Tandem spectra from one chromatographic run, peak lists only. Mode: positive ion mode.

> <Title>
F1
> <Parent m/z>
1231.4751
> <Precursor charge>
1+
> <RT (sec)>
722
436.123; 45
467.067; 40
512.072; 41
662.187; 38
675.266; 37
705.358; 55
721.255; 68
754.752; 33
845.271; 48
873.316; 57
889.233; 55
965.141; 36
969.149; 42
1043.383; 31
1061.364; 39
1062.423; 42
1100.379; 61
1101.397; 36
1117.810; 78
1118.469; 79
1119.297; 95
1195.421; 86
1196.535; 108
1203.335; 90
1204.369; 117
1212.368; 37
1213.458; 999
1214.518; 497

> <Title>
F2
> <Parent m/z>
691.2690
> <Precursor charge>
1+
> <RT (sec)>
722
490.975; 85
492.393; 96
494.210; 150
505.141; 86
546.135; 83
560.078; 164
576.285; 88
577.221; 159
591.128; 84
601.259; 145
611.152; 104
619.263; 84
624.357; 191
625.210; 101
626.908; 90
631.195; 80
643.267; 170
645.172; 166
647.140; 118
654.156; 149
655.276; 125
662.334; 257
663.160; 255
667.679; 81
672.210; 655
673.155; 999
674.162; 711
682.680; 86

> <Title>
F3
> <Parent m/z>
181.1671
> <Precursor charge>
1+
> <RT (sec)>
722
68.019; 36
70.001; 97
86.069; 539
96.089; 76
113.079; 156
124.143; 40
136.157; 75
138.097; 33
139.072; 218
153.117; 999
154.130; 127
164.128; 46
165.070; 47

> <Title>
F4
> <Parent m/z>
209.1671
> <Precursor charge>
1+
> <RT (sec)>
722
68.083; 49
86.090; 481
98.117; 32
125.088; 129
126.053; 48
137.116; 47
139.012; 56
140.002; 130
147.955; 50
149.073; 210
150.096; 45
151.118; 46
152.120; 42
153.056; 59
154.966; 45
161.110; 36
163.015; 316
164.018; 270
165.094; 180
166.080; 999
167.070; 430
180.109; 318
181.106; 742
182.043; 350
190.090; 477
191.168; 834
192.148; 247

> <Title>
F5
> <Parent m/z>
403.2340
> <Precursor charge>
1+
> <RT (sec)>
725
256.196; 38
273.093; 38
284.245; 33
301.234; 283
318.151; 225
329.181; 999
330.097; 70
386.241; 273

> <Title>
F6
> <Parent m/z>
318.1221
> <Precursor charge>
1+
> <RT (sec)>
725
120.086; 220
171.189; 52
233.147; 501
261.184; 999
261.966; 42
273.157; 557

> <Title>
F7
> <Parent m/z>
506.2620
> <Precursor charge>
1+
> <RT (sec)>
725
171.105; 37
233.044; 40
261.207; 94
318.082; 499
319.084; 101
336.234; 85
403.207; 655
404.225; 152
431.215; 999
432.202; 257
488.243; 54

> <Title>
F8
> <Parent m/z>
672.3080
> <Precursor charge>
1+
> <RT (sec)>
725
318.145; 64
431.227; 81
432.156; 36
446.228; 32
457.350; 70
502.254; 68
514.231; 71
515.287; 32
516.359; 36
525.214; 97
541.293; 44
544.251; 188
545.239; 58
559.291; 412
560.276; 78
570.239; 39
600.297; 36
601.279; 71
602.198; 31
615.422; 41
627.328; 148
628.296; 55
644.396; 999
645.339; 197
654.254; 803
655.302; 198

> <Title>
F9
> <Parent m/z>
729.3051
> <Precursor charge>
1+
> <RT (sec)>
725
475.147; 99
489.165; 32
505.280; 254
506.142; 38
523.323; 83
524.291; 33
541.337; 185
563.178; 39
585.163; 48
613.129; 46
616.176; 36
622.252; 32
632.190; 35
654.262; 73
657.297; 41
663.309; 511
664.348; 120
667.478; 35
675.273; 107
676.249; 32
682.233; 52
692.101; 83
693.273; 999
694.293; 150
701.294; 63
710.360; 172
711.249; 204
712.243; 121

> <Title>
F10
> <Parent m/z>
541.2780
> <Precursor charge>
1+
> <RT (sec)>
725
395.258; 69
413.243; 53
428.196; 152
452.241; 78
466.131; 136
478.184; 130
479.175; 37
495.210; 183
496.205; 134
513.317; 244
514.180; 56
523.262; 999
524.275; 227

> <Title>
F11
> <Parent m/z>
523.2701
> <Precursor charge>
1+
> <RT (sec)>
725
242.198; 30
325.220; 30
377.078; 42
393.229; 40
395.262; 62
410.189; 149
421.138; 147
422.081; 74
438.128; 44
452.265; 151
453.236; 60
477.441; 55
478.226; 327
479.211; 64
494.273; 45
495.232; 999
496.260; 166
505.197; 203
506.152; 59

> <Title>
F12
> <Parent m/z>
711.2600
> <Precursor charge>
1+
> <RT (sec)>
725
453.058; 101
496.240; 111
523.212; 147
546.160; 99
551.138; 118
582.127; 214
585.177; 144
595.207; 144
597.258; 175
613.144; 200
623.239; 134
635.300; 108
641.331; 217
645.205; 120
664.180; 131
666.316; 161
674.230; 127
675.251; 171
678.643; 157
680.438; 141
681.266; 143
682.284; 106
683.543; 221
684.265; 224
692.237; 669
693.259; 999
694.190; 313
701.297; 126

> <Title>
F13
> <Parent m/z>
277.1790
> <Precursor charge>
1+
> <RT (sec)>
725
119.087; 71
120.062; 41
130.094; 103
132.105; 189
144.046; 440
145.026; 72
158.035; 608
159.030; 51
186.078; 83
232.168; 46
234.074; 48
248.122; 30
249.157; 34
259.087; 627
260.072; 999
261.042; 167

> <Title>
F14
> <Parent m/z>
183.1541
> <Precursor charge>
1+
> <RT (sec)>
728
69.995; 69
127.095; 132
138.161; 824
139.148; 49
155.154; 999
156.106; 80

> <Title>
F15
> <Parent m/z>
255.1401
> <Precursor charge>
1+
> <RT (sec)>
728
156.108; 59
158.093; 999
159.057; 109
210.126; 519
211.085; 90
238.145; 54

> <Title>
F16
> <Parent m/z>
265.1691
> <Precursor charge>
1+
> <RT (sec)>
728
122.092; 89
125.062; 106
165.083; 54
167.023; 58
168.069; 332
169.095; 63
187.129; 104
194.152; 57
195.036; 65
196.031; 56
201.181; 65
209.116; 53
211.199; 109
218.126; 112
219.156; 215
220.127; 258
221.147; 70
222.146; 222
223.205; 148
224.081; 101
229.164; 325
236.177; 410
237.113; 450
238.083; 268
246.064; 130
247.145; 999
248.061; 173
249.085; 81

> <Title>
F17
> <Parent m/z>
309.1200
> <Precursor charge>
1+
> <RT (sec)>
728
233.071; 34
261.077; 85
263.120; 33
280.315; 37
281.086; 999
282.016; 211
291.115; 39
299.117; 277
300.065; 51

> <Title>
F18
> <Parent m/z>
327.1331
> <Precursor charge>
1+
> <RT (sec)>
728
309.115; 999
310.049; 210

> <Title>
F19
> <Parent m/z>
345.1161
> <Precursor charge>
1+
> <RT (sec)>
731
181.073; 125
188.147; 105
202.013; 79
218.106; 263
220.113; 77
231.128; 300
232.030; 104
245.065; 386
251.068; 120
260.104; 105
269.978; 176
284.115; 131
286.119; 84
289.188; 230
298.188; 195
299.144; 368
300.085; 157
301.079; 260
302.202; 338
303.087; 91
308.207; 101
315.041; 154
316.161; 999
317.109; 887
318.075; 180
326.137; 833
327.052; 556
328.118; 399

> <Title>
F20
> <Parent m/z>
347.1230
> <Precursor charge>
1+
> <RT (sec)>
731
145.024; 64
220.056; 64
232.147; 53
241.069; 225
243.156; 48
246.146; 69
248.138; 73
249.099; 59
259.225; 51
266.064; 68
272.061; 92
273.043; 138
274.103; 97
276.295; 56
289.113; 62
300.073; 160
301.262; 277
302.109; 197
303.045; 113
304.110; 88
305.206; 57
316.235; 48
318.200; 492
319.106; 999
319.987; 48
328.125; 478
329.130; 537
330.181; 260

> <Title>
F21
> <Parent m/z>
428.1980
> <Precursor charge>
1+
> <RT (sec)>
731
269.118; 571
270.042; 146
297.104; 999
298.038; 209
315.124; 45
357.169; 275
358.130; 61
360.158; 32
410.199; 95

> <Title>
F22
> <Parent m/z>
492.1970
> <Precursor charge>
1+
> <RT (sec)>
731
295.055; 60
348.200; 62
350.347; 72
360.927; 158
365.169; 90
375.079; 62
376.120; 55
376.976; 93
393.100; 80
395.218; 104
426.289; 65
428.091; 123
443.101; 81
444.064; 77
446.174; 186
447.181; 69
448.147; 77
450.157; 103
451.045; 70
456.184; 236
462.155; 190
463.111; 64
464.249; 325
465.127; 206
474.194; 999
475.187; 637
476.185; 77
483.923; 93

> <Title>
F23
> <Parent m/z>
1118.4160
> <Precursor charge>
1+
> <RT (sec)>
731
566.116; 179
622.319; 100
677.204; 112
695.340; 409
696.328; 206
720.304; 121
736.287; 141
835.310; 119
848.342; 119
865.353; 253
922.413; 101
930.383; 108
948.445; 410
949.309; 180
988.442; 132
990.388; 142
1002.297; 129
1004.602; 157
1005.362; 130
1038.629; 128
1074.380; 144
1081.300; 159
1082.187; 156
1090.434; 486
1091.457; 200
1099.387; 311
1100.393; 999
1101.334; 789

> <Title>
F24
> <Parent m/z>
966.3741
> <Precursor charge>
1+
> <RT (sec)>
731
367.225; 112
455.996; 103
568.290; 373
584.379; 244
594.307; 114
620.236; 130
628.164; 110
652.234; 91
665.330; 105
683.203; 288
695.209; 186
713.302; 196
738.372; 153
752.312; 188
770.385; 198
771.379; 97
780.318; 286
796.262; 405
798.268; 102
838.277; 89
853.460; 164
869.219; 148
931.459; 92
937.426; 131
938.359; 236
939.387; 177
948.399; 999
949.380; 669

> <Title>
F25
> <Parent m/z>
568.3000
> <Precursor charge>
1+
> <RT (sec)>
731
285.180; 999
286.034; 146
398.185; 76
426.236; 30
454.229; 204
455.251; 45
550.244; 96
551.283; 55

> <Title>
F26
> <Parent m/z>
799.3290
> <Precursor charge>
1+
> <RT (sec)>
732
407.253; 103
513.172; 118
589.138; 92
592.143; 128
626.292; 106
631.249; 107
652.314; 97
683.305; 195
684.248; 245
686.289; 149
688.360; 110
702.300; 999
703.362; 468
725.310; 119
730.302; 154
741.430; 116
752.190; 128
754.285; 186
755.287; 123
756.173; 142
763.224; 175
764.289; 121
770.217; 179
771.354; 426
772.262; 179
780.315; 649
781.299; 514
782.319; 519

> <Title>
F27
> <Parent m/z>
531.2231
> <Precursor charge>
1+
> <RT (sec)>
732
256.174; 132
284.145; 126
417.134; 48
418.146; 999
419.122; 129
431.105; 30
503.200; 430

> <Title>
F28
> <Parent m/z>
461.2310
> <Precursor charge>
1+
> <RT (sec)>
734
279.185; 94
330.162; 65
348.170; 164
349.093; 41
376.201; 999
377.157; 153
414.229; 47
433.247; 142
434.282; 31
443.244; 155
444.184; 47

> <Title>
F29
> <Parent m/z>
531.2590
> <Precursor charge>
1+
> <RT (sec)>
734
171.121; 30
256.059; 138
284.096; 164
417.428; 38
418.163; 999
419.135; 108
502.346; 41
503.203; 487
504.170; 45

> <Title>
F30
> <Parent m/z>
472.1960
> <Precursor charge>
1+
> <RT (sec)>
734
171.048; 271
189.001; 869
189.991; 47
256.178; 97
284.094; 999
285.120; 128
302.186; 107
303.106; 53
397.193; 91
427.146; 33

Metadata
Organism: Trichophyton erinacei
Mass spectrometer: Orbitrap Fusion
Medium: Sabouraud dextrose broth
Extract: HP-20 resin, acetone eluate
Strain: IMI 101051
Material: culture broth extract
Project: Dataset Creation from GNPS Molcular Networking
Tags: Hedgehog, Trichophyton, Benzylpenicillin
